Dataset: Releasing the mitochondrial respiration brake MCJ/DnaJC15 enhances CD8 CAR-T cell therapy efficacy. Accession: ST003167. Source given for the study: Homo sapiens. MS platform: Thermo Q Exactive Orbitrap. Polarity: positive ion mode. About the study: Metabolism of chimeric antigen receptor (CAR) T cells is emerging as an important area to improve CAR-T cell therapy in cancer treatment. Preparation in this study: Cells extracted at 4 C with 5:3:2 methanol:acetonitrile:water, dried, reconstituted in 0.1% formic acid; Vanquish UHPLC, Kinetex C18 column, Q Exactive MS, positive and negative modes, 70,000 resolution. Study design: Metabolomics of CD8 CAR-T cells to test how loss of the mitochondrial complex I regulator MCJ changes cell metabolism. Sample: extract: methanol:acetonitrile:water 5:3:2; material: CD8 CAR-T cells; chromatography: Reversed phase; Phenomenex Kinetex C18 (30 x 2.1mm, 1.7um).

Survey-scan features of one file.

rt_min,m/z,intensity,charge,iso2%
0.92,131.962,2.8e4,-,-
0.92,515.161,1.5e4,-,-
0.92,320.882,1.5e4,-,-
0.92,342.869,1.5e4,-,-
0.92,176.029,1.4e4,-,-
0.92,264.852,9.8e3,-,-
0.92,631.113,1.6e4,-,-
0.92,148.935,9.4e3,-,-
0.92,172.907,8.6e3,-,-
0.93,163.123,8.2e3,-,-
0.96,594.494,1.7e4,-,-
0.96,550.162,1.1e4,-,-
0.96,384.158,9.4e3,-,-
0.96,525.288,9.0e3,-,-
0.97,174.014,3.7e4,-,-
0.97,398.174,2.6e4,-,-
0.97,631.621,1.5e4,-,-
0.97,693.614,1.5e4,-,-
0.97,802.632,8.6e3,-,-
0.97,314.779,1.6e4,-,-
